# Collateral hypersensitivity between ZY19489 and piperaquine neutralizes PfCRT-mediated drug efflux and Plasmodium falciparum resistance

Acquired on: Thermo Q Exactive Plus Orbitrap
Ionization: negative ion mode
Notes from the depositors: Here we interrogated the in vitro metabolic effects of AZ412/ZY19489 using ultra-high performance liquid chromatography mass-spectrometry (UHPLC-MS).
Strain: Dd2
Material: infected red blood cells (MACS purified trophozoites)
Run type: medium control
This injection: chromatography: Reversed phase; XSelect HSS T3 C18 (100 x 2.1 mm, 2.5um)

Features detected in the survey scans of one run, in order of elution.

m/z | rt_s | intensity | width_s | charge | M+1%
832.783 | 983 | 7.3e4 | 22 | 1 | 20
264.034 | 983 | 6.5e4 | 39 | - | -
340.261 | 984 | 6.7e4 | 9 | - | -
356.209 | 985 | 1.5e5 | 10 | 1 | 20
266.057 | 985 | 7.1e4 | 7 | 1 | 16
375.279 | 987 | 1.1e5 | 8 | 1 | 22
270.208 | 987 | 1.0e5 | 17 | 1 | 19
399.323 | 987 | 2.1e5 | 17 | 1 | 24
302.198 | 988 | 2.1e5 | 10 | 1 | 18
270.135 | 988 | 1.3e5 | 9 | 1 | 14
385.308 | 988 | 1.1e5 | 14 | 1 | 22
254.213 | 988 | 1.1e5 | 10 | 1 | 16
268.228 | 989 | 9.1e4 | 10 | - | -
904.840 | 989 | 6.6e4 | 25 | 1 | 25
263.035 | 991 | 2.0e5 | 27 | - | -
298.239 | 991 | 1.1e5 | 10 | 1 | 18
261.042 | 992 | 1.9e5 | 26 | - | -
260.151 | 992 | 7.8e4 | 28 | - | -
262.038 | 993 | 3.0e5 | 27 | - | -
256.119 | 993 | 7.6e4 | 33 | - | -
284.223 | 994 | 1.2e5 | 10 | 1 | 18
260.046 | 994 | 6.3e4 | 21 | - | -
316.140 | 995 | 1.1e5 | 10 | 1 | 15
273.182 | 995 | 8.7e4 | 9 | 1 | 13
415.318 | 997 | 9.5e4 | 13 | - | -
391.274 | 997 | 7.0e4 | 9 | 1 | 23
532.108 | 998 | 7.4e4 | 7 | 1 | 29
397.308 | 1000 | 1.7e5 | 10 | 1 | 23
358.224 | 1000 | 1.1e5 | 17 | 1 | 20
515.407 | 1000 | 7.3e4 | 7 | 1 | 28
432.261 | 1000 | 7.1e4 | 7 | 1 | 20
250.181 | 1001 | 8.6e4 | 9 | 1 | 18
316.124 | 1002 | 9.8e4 | 8 | 1 | 8
285.255 | 1002 | 8.8e4 | 15 | 1 | 17
357.049 | 1002 | 8.3e4 | 7 | 1 | 10
271.121 | 1002 | 8.1e4 | 8 | - | -
333.192 | 1002 | 8.0e4 | 9 | 1 | 17
402.250 | 1002 | 6.2e4 | 14 | 1 | 20
273.113 | 1002 | 4.5e5 | 8 | 1 | 9
272.117 | 1002 | 3.3e5 | 8 | 1 | 9
327.199 | 1002 | 2.6e5 | 6 | 1 | 16
264.131 | 1002 | 1.7e5 | 10 | 1 | 9
317.120 | 1002 | 9.5e4 | 9 | - | -
341.195 | 1002 | 8.1e4 | 5 | 1 | 18
287.129 | 1002 | 7.5e4 | 9 | - | -
388.271 | 1003 | 1.6e5 | 10 | 1 | 23
265.127 | 1004 | 3.6e5 | 10 | 1 | 9
446.349 | 1004 | 7.7e4 | 7 | 1 | 26
517.423 | 1004 | 1.2e5 | 9 | 1 | 30
290.198 | 1006 | 6.3e4 | 35 | - | -
261.135 | 1008 | 1.4e5 | 7 | 1 | 15
393.290 | 1008 | 1.3e5 | 27 | - | -
392.265 | 1008 | 1.0e5 | 12 | - | -
357.313 | 1008 | 3.9e5 | 34 | 1 | 22
360.182 | 1008 | 1.6e5 | 10 | - | -
256.156 | 1009 | 1.8e5 | 8 | 1 | 14
300.218 | 1009 | 1.0e5 | 11 | 1 | 20
292.177 | 1009 | 8.4e4 | 9 | 1 | 15
359.186 | 1010 | 1.1e5 | 10 | 1 | 11
296.187 | 1011 | 2.8e5 | 9 | 1 | 18
387.287 | 1011 | 9.7e4 | 10 | 1 | 20
272.168 | 1011 | 8.0e4 | 15 | 1 | 19
287.198 | 1012 | 3.5e5 | 18 | - | -
263.153 | 1012 | 1.6e5 | 12 | - | -
300.182 | 1012 | 8.8e4 | 10 | 1 | 16
395.292 | 1015 | 6.7e4 | 15 | 1 | 25
694.636 | 1015 | 6.2e4 | 23 | - | -
268.228 | 1016 | 2.0e5 | 20 | 1 | 17
823.788 | 1016 | 7.4e4 | 20 | 1 | 22
264.245 | 1016 | 7.0e4 | 12 | 1 | 20
346.814 | 1017 | 1.6e5 | 20 | - | -
295.143 | 1019 | 1.0e5 | 16 | 1 | 13
259.167 | 1020 | 3.5e5 | 14 | 1 | 14
328.250 | 1024 | 7.1e4 | 10 | 1 | 20
264.161 | 1024 | 6.5e4 | 11 | 1 | 17
279.107 | 1024 | 6.3e4 | 6 | - | -
317.158 | 1029 | 3.1e5 | 8 | 1 | 10
294.133 | 1029 | 1.2e5 | 8 | 1 | 15
459.308 | 1029 | 6.5e4 | 8 | - | -
302.197 | 1031 | 3.2e5 | 15 | 1 | 16
326.198 | 1031 | 1.8e5 | 10 | 1 | 17
413.339 | 1032 | 1.1e5 | 13 | 1 | 23
389.295 | 1032 | 7.2e4 | 11 | 1 | 20
280.132 | 1032 | 6.2e4 | 10 | - | -
258.135 | 1036 | 1.5e5 | 11 | 1 | 13
294.112 | 1036 | 8.4e4 | 7 | 1 | 14
285.255 | 1038 | 2.0e5 | 13 | 1 | 18
345.276 | 1038 | 1.8e5 | 15 | 1 | 18
358.224 | 1038 | 1.5e5 | 8 | 1 | 20
268.119 | 1040 | 2.6e5 | 6 | 1 | 14
392.264 | 1040 | 1.8e5 | 6 | 1 | 16
254.140 | 1040 | 4.6e5 | 6 | 1 | 15
391.268 | 1040 | 8.7e4 | 6 | - | -
401.339 | 1041 | 1.0e5 | 10 | 1 | 25
404.287 | 1041 | 1.0e5 | 7 | - | -
434.271 | 1041 | 7.2e4 | 8 | 1 | 15
355.261 | 1042 | 4.4e5 | 9 | 1 | 21
382.258 | 1042 | 6.8e4 | 8 | 1 | 19
459.381 | 1043 | 8.9e4 | 6 | 1 | 26
268.192 | 1043 | 1.2e5 | 11 | 1 | 17
503.388 | 1043 | 7.2e4 | 8 | 1 | 33
314.270 | 1044 | 6.4e4 | 8 | 1 | 20
317.245 | 1045 | 2.3e5 | 7 | 1 | 17
303.192 | 1045 | 8.7e4 | 12 | - | -
333.150 | 1045 | 6.4e4 | 9 | - | -
529.423 | 1046 | 1.4e5 | 7 | 1 | 33
383.256 | 1046 | 8.8e4 | 6 | 1 | 24
250.181 | 1047 | 7.8e4 | 9 | 1 | 16
264.138 | 1048 | 4.9e5 | 8 | 1 | 14
342.229 | 1048 | 3.9e5 | 8 | 1 | 21
324.255 | 1048 | 2.6e5 | 8 | 1 | 21
362.178 | 1048 | 8.3e4 | 8 | - | -
388.271 | 1048 | 7.7e4 | 8 | 1 | 21
361.181 | 1048 | 6.6e4 | 7 | - | -
426.107 | 1048 | 6.3e4 | 8 | - | -
282.208 | 1048 | 2.4e5 | 10 | 1 | 16
403.282 | 1048 | 1.3e5 | 5 | - | -
429.370 | 1048 | 1.3e5 | 13 | 1 | 25
499.412 | 1049 | 1.6e5 | 7 | 1 | 30
332.262 | 1050 | 2.2e5 | 13 | 1 | 18
376.269 | 1050 | 1.5e5 | 12 | - | -
375.273 | 1050 | 7.2e4 | 12 | 1 | 20
261.135 | 1053 | 1.8e5 | 8 | 1 | 12
256.120 | 1056 | 2.7e5 | 7 | 1 | 12
258.171 | 1056 | 1.7e5 | 14 | 1 | 14
351.266 | 1056 | 1.3e5 | 10 | 1 | 20
267.172 | 1056 | 7.2e4 | 8 | 1 | 15
483.418 | 1056 | 7.1e4 | 6 | 1 | 31
252.125 | 1057 | 1.7e5 | 6 | 1 | 12
357.240 | 1057 | 1.1e5 | 8 | 1 | 19
333.196 | 1057 | 8.3e4 | 8 | 1 | 15
316.141 | 1058 | 1.2e5 | 6 | 1 | 15
254.104 | 1058 | 7.9e4 | 7 | - | -
307.156 | 1059 | 6.6e4 | 7 | 1 | 19
271.240 | 1060 | 1.8e5 | 8 | 1 | 17
331.261 | 1060 | 1.2e5 | 10 | - | -
334.186 | 1060 | 1.2e5 | 7 | - | -
270.135 | 1061 | 3.9e5 | 13 | 1 | 14
397.308 | 1062 | 2.3e5 | 13 | 1 | 23
258.135 | 1063 | 4.2e5 | 9 | 1 | 13
375.279 | 1063 | 4.0e5 | 7 | 1 | 22
385.308 | 1063 | 2.8e5 | 8 | 1 | 23
359.255 | 1063 | 2.3e5 | 12 | 1 | 19
339.302 | 1063 | 2.2e5 | 8 | 1 | 23
332.209 | 1063 | 1.1e5 | 8 | 1 | 20
319.144 | 1063 | 7.3e4 | 5 | - | -
274.130 | 1063 | 1.2e5 | 8 | 1 | 12
278.176 | 1065 | 4.5e5 | 8 | 1 | 17
288.146 | 1065 | 2.5e5 | 6 | 1 | 13
379.297 | 1065 | 1.1e5 | 6 | 1 | 23
277.192 | 1065 | 1.1e5 | 7 | 1 | 16
269.187 | 1065 | 9.8e4 | 12 | 1 | 15
321.182 | 1065 | 1.2e5 | 6 | 1 | 18
255.172 | 1065 | 8.3e4 | 43 | 1 | 15
277.169 | 1065 | 6.9e4 | 7 | - | -
293.140 | 1066 | 2.7e5 | 7 | 1 | 17
338.198 | 1066 | 2.1e5 | 7 | 1 | 18
289.127 | 1066 | 8.2e4 | 5 | - | -
329.117 | 1066 | 6.6e4 | 6 | - | -
305.049 | 1067 | 7.2e4 | 62 | - | -
273.171 | 1067 | 6.7e4 | 7 | - | -
590.235 | 1067 | 2.1e5 | 7 | 1 | 33
375.031 | 1067 | 1.6e5 | 6 | 1 | 22
265.030 | 1067 | 6.1e4 | 56 | - | -
908.315 | 1068 | 4.0e5 | 4 | 1 | 54
250.181 | 1068 | 3.4e5 | 7 | 1 | 16
836.258 | 1068 | 3.4e5 | 4 | 1 | 54
435.052 | 1068 | 2.4e5 | 6 | 1 | 21
277.018 | 1068 | 2.3e5 | 5 | 1 | 12
729.088 | 1068 | 2.1e5 | 4 | 1 | 42
780.195 | 1068 | 1.9e5 | 4 | 1 | 47
518.178 | 1068 | 1.9e5 | 5 | 1 | 27
550.995 | 1068 | 1.2e5 | 6 | 1 | 20
264.034 | 1068 | 1.1e5 | 48 | - | -
306.045 | 1068 | 1.1e5 | 33 | - | -
892.321 | 1068 | 7.3e4 | 4 | 1 | 49
318.154 | 1068 | 3.7e5 | 6 | 1 | 11
317.158 | 1068 | 1.7e5 | 6 | 1 | 9
334.149 | 1068 | 1.5e5 | 6 | 1 | 13
455.277 | 1069 | 9.4e4 | 6 | 1 | 21
592.232 | 1069 | 7.8e4 | 7 | 1 | 38
439.282 | 1069 | 1.7e5 | 6 | 1 | 26
563.223 | 1069 | 1.3e5 | 5 | 1 | 34
333.153 | 1069 | 6.6e4 | 6 | - | -
253.156 | 1070 | 1.1e5 | 8 | 1 | 16
307.239 | 1070 | 6.8e4 | 6 | - | -
353.058 | 1070 | 6.7e4 | 8 | 1 | 34
328.250 | 1071 | 8.5e4 | 7 | 1 | 23
356.208 | 1071 | 2.7e5 | 7 | 1 | 20
457.402 | 1071 | 1.1e5 | 11 | 1 | 27
260.187 | 1071 | 8.8e4 | 16 | 1 | 17
332.164 | 1071 | 7.3e4 | 6 | - | -
276.161 | 1071 | 7.2e4 | 9 | - | -
332.262 | 1072 | 2.6e5 | 6 | 1 | 19
266.213 | 1072 | 1.1e5 | 6 | - | -
376.269 | 1072 | 7.9e4 | 5 | - | -
346.150 | 1072 | 6.2e4 | 5 | - | -
281.224 | 1073 | 7.9e4 | 7 | 1 | 18
260.150 | 1074 | 4.6e5 | 6 | 1 | 12
338.271 | 1074 | 3.4e5 | 5 | 1 | 23
286.130 | 1074 | 1.4e5 | 6 | 1 | 11
453.443 | 1074 | 6.4e4 | 7 | 1 | 28
282.244 | 1075 | 3.2e5 | 6 | 1 | 20
302.161 | 1076 | 1.3e5 | 13 | - | -
441.334 | 1076 | 4.4e5 | 6 | 1 | 26
261.134 | 1076 | 4.1e5 | 6 | 1 | 14
509.287 | 1076 | 3.6e5 | 3 | 1 | 27
282.135 | 1076 | 3.4e5 | 5 | 1 | 18
368.150 | 1076 | 2.2e5 | 4 | - | -
367.154 | 1076 | 1.8e5 | 5 | - | -
481.292 | 1076 | 1.5e5 | 6 | 1 | 24
412.158 | 1076 | 7.4e4 | 5 | - | -
278.117 | 1077 | 4.8e5 | 6 | 1 | 14
370.146 | 1077 | 1.8e5 | 5 | - | -
497.287 | 1077 | 9.1e4 | 5 | - | -
539.334 | 1077 | 8.6e4 | 5 | - | -
553.350 | 1077 | 7.8e4 | 5 | - | -
411.161 | 1077 | 7.5e4 | 5 | - | -
427.282 | 1077 | 6.5e4 | 6 | - | -
288.163 | 1077 | 2.5e5 | 6 | - | -
262.122 | 1077 | 2.5e5 | 15 | 1 | 15
611.314 | 1077 | 2.2e5 | 5 | 1 | 32
523.339 | 1077 | 1.8e5 | 6 | 1 | 25
511.339 | 1077 | 1.2e5 | 6 | 1 | 26
369.149 | 1077 | 1.1e5 | 5 | - | -
609.322 | 1077 | 9.1e4 | 4 | - | -
513.318 | 1077 | 8.0e4 | 6 | - | -
507.288 | 1077 | 6.9e4 | 3 | - | -
441.298 | 1077 | 6.6e4 | 10 | - | -
372.903 | 1077 | 6.3e4 | 17 | - | -
541.350 | 1077 | 6.3e4 | 7 | - | -
359.165 | 1078 | 5.9e5 | 6 | 1 | 10
270.135 | 1078 | 4.5e5 | 7 | 1 | 14
404.169 | 1078 | 3.9e5 | 6 | 1 | 8
424.091 | 1078 | 3.8e5 | 6 | 1 | 13
403.172 | 1078 | 3.7e5 | 6 | 1 | 11
330.177 | 1078 | 3.6e5 | 8 | - | -
346.185 | 1078 | 2.9e5 | 7 | 1 | 15
473.324 | 1078 | 2.5e5 | 7 | 1 | 27
610.318 | 1078 | 2.5e5 | 4 | - | -
439.282 | 1078 | 2.1e5 | 6 | 1 | 28
413.306 | 1078 | 1.9e5 | 6 | - | -
386.255 | 1078 | 1.9e5 | 6 | 1 | 23
374.178 | 1078 | 1.8e5 | 5 | - | -
324.122 | 1078 | 1.8e5 | 6 | - | -
450.298 | 1078 | 1.7e5 | 5 | 1 | 30
399.251 | 1078 | 1.7e5 | 7 | 1 | 21
467.277 | 1078 | 1.6e5 | 6 | 1 | 21
290.158 | 1078 | 1.6e5 | 7 | - | -
509.324 | 1078 | 1.5e5 | 6 | 1 | 27
358.169 | 1078 | 1.4e5 | 6 | - | -
402.177 | 1078 | 1.3e5 | 6 | - | -
345.189 | 1078 | 1.3e5 | 7 | - | -
373.181 | 1078 | 1.2e5 | 6 | - | -
567.307 | 1078 | 1.2e5 | 5 | - | -
336.161 | 1078 | 1.1e5 | 5 | - | -
459.308 | 1078 | 1.1e5 | 5 | 1 | 27
566.311 | 1078 | 9.1e4 | 4 | - | -
466.329 | 1078 | 9.0e4 | 5 | - | -
429.278 | 1078 | 8.3e4 | 8 | - | -
497.324 | 1078 | 8.0e4 | 13 | - | -
484.340 | 1078 | 8.0e4 | 5 | 1 | 31
416.189 | 1078 | 7.1e4 | 6 | - | -
555.329 | 1078 | 7.0e4 | 8 | - | -
413.313 | 1078 | 6.8e4 | 6 | - | -
540.366 | 1078 | 6.7e4 | 5 | - | -
412.213 | 1078 | 6.7e4 | 16 | - | -
415.193 | 1078 | 6.5e4 | 6 | - | -
485.324 | 1078 | 6.1e4 | 6 | - | -
400.235 | 1079 | 3.0e5 | 8 | 1 | 22
385.271 | 1079 | 2.8e5 | 6 | - | -
527.407 | 1079 | 2.5e5 | 5 | 1 | 31
439.319 | 1079 | 2.1e5 | 6 | 1 | 30
322.133 | 1079 | 1.7e5 | 6 | - | -
254.135 | 1079 | 1.5e5 | 2 | - | -
471.308 | 1079 | 1.3e5 | 10 | 1 | 32
467.313 | 1079 | 1.3e5 | 6 | 1 | 28
522.355 | 1079 | 1.3e5 | 5 | 1 | 33
494.324 | 1079 | 1.2e5 | 5 | - | -
483.308 | 1079 | 1.2e5 | 6 | 1 | 21
468.344 | 1079 | 1.1e5 | 5 | - | -
471.344 | 1079 | 1.0e5 | 6 | 1 | 27
520.292 | 1079 | 8.4e4 | 5 | - | -
454.328 | 1079 | 8.4e4 | 8 | 1 | 42
483.344 | 1079 | 6.8e4 | 6 | - | -
284.104 | 1079 | 1.4e5 | 8 | - | -
457.329 | 1080 | 6.0e5 | 5 | 1 | 27
264.197 | 1080 | 5.8e5 | 2 | - | -
423.287 | 1080 | 2.1e5 | 13 | 1 | 25
566.455 | 1080 | 1.5e5 | 7 | 1 | 37
257.151 | 1080 | 7.9e4 | 8 | - | -
526.387 | 1080 | 6.6e4 | 8 | - | -
256.119 | 1080 | 2.6e5 | 6 | 1 | 15
636.497 | 1080 | 1.2e5 | 5 | 1 | 32
294.133 | 1080 | 1.2e5 | 11 | - | -
307.239 | 1080 | 1.1e5 | 7 | - | -
437.303 | 1080 | 6.6e4 | 7 | - | -
469.365 | 1082 | 1.4e5 | 10 | 1 | 27
327.193 | 1082 | 9.6e4 | 31 | - | -
409.344 | 1082 | 6.4e4 | 7 | - | -
296.260 | 1082 | 1.3e5 | 6 | 1 | 19
445.321 | 1082 | 9.0e4 | 7 | 1 | 28
294.244 | 1082 | 8.6e4 | 7 | - | -
266.153 | 1082 | 6.1e4 | 7 | - | -
375.279 | 1083 | 9.4e4 | 9 | 1 | 25
442.207 | 1083 | 6.1e4 | 6 | - | -
507.345 | 1083 | 2.5e5 | 7 | 1 | 30
275.075 | 1084 | 1.4e5 | 6 | - | -
336.177 | 1084 | 8.5e4 | 15 | - | -
465.298 | 1084 | 7.5e4 | 13 | - | -
254.104 | 1084 | 7.3e4 | 7 | - | -
369.226 | 1084 | 6.5e4 | 7 | - | -
499.304 | 1085 | 6.0e5 | 6 | 1 | 28
398.032 | 1085 | 2.8e5 | 6 | 1 | 8
334.180 | 1085 | 2.5e5 | 13 | - | -
316.169 | 1085 | 1.9e5 | 8 | 1 | 21
370.222 | 1085 | 1.6e5 | 7 | 1 | 15
403.297 | 1085 | 9.4e4 | 7 | 1 | 28
286.130 | 1085 | 1.3e5 | 6 | - | -
306.193 | 1085 | 1.1e5 | 21 | 1 | 18
335.147 | 1085 | 1.1e5 | 6 | - | -
306.148 | 1085 | 9.1e4 | 8 | - | -
356.281 | 1085 | 9.0e4 | 8 | - | -
488.287 | 1085 | 8.4e4 | 4 | - | -
276.182 | 1085 | 7.5e4 | 7 | - | -
326.215 | 1085 | 7.4e4 | 7 | - | -
301.177 | 1085 | 7.1e4 | 6 | - | -
321.154 | 1086 | 1.3e5 | 6 | - | -
347.181 | 1086 | 9.8e4 | 5 | - | -
318.156 | 1086 | 7.2e4 | 6 | - | -
320.158 | 1086 | 7.0e4 | 6 | - | -
264.161 | 1086 | 3.0e5 | 7 | 1 | 17
290.153 | 1086 | 7.2e4 | 7 | - | -
324.182 | 1087 | 2.1e5 | 8 | 1 | 18
284.151 | 1087 | 1.7e5 | 19 | - | -
293.115 | 1088 | 2.1e5 | 5 | 1 | 15
271.130 | 1088 | 9.1e4 | 6 | - | -
361.263 | 1088 | 1.6e5 | 8 | 1 | 21
290.117 | 1088 | 9.8e4 | 8 | - | -
509.360 | 1089 | 1.7e5 | 7 | 1 | 28
284.114 | 1089 | 1.0e5 | 6 | - | -
373.235 | 1089 | 9.4e4 | 10 | 1 | 20
318.185 | 1090 | 4.0e5 | 6 | 1 | 18
252.088 | 1090 | 1.8e5 | 5 | - | -
293.140 | 1090 | 1.6e5 | 7 | 1 | 17
342.193 | 1091 | 1.8e5 | 11 | 1 | 18
283.175 | 1091 | 1.1e5 | 9 | - | -
300.146 | 1091 | 1.0e5 | 34 | - | -
258.127 | 1091 | 9.7e4 | 5 | - | -
319.216 | 1091 | 6.8e4 | 9 | - | -
329.245 | 1091 | 8.3e4 | 12 | - | -
278.161 | 1091 | 6.2e4 | 7 | - | -
343.261 | 1092 | 4.9e5 | 11 | 1 | 18
282.244 | 1092 | 2.8e5 | 6 | 1 | 17
318.148 | 1092 | 1.2e5 | 6 | - | -
310.239 | 1093 | 1.5e5 | 7 | 1 | 19
405.283 | 1094 | 4.7e5 | 6 | 1 | 14
382.258 | 1094 | 7.9e4 | 5 | - | -
320.164 | 1094 | 6.5e4 | 26 | - | -
340.250 | 1094 | 1.1e5 | 6 | - | -
328.286 | 1094 | 9.4e4 | 9 | - | -
338.161 | 1094 | 6.6e4 | 18 | - | -
301.214 | 1095 | 2.5e5 | 15 | 1 | 17
359.256 | 1095 | 2.1e5 | 24 | - | -
291.171 | 1095 | 9.6e4 | 7 | - | -
277.169 | 1095 | 8.7e4 | 13 | - | -
316.177 | 1096 | 3.8e5 | 6 | 1 | 17
370.224 | 1096 | 2.1e5 | 6 | 1 | 20
326.234 | 1096 | 2.0e5 | 6 | - | -
567.475 | 1096 | 1.3e5 | 5 | 1 | 37
336.195 | 1096 | 1.3e5 | 7 | - | -
517.422 | 1096 | 1.2e5 | 5 | 1 | 33
254.104 | 1096 | 1.1e5 | 6 | - | -
427.318 | 1096 | 9.6e4 | 8 | - | -
462.283 | 1096 | 7.4e4 | 5 | - | -
360.240 | 1096 | 1.7e5 | 17 | 1 | 20
285.259 | 1096 | 1.7e5 | 5 | - | -
404.300 | 1096 | 1.5e5 | 6 | - | -
388.292 | 1096 | 1.3e5 | 6 | 1 | 25
541.423 | 1096 | 1.1e5 | 5 | - | -
332.164 | 1096 | 1.1e5 | 12 | - | -
418.277 | 1096 | 1.0e5 | 5 | - | -
458.349 | 1096 | 9.5e4 | 6 | - | -
529.422 | 1096 | 9.2e4 | 6 | - | -
352.247 | 1096 | 8.0e4 | 9 | - | -
417.280 | 1096 | 7.5e4 | 6 | - | -
300.273 | 1096 | 7.4e4 | 7 | - | -
583.470 | 1096 | 7.4e4 | 8 | - | -
581.454 | 1096 | 6.3e4 | 6 | - | -
335.247 | 1096 | 6.3e4 | 8 | - | -
514.412 | 1096 | 6.2e4 | 3 | - | -
443.386 | 1097 | 2.8e5 | 6 | 1 | 23
380.248 | 1097 | 2.3e5 | 6 | 1 | 17
511.412 | 1097 | 1.8e5 | 6 | 1 | 30
591.509 | 1097 | 1.4e5 | 5 | 1 | 41
543.438 | 1097 | 1.2e5 | 5 | - | -
527.407 | 1097 | 1.1e5 | 7 | 1 | 29
320.236 | 1097 | 1.0e5 | 6 | - | -
269.151 | 1097 | 8.9e4 | 8 | - | -
330.265 | 1097 | 7.5e4 | 7 | - | -
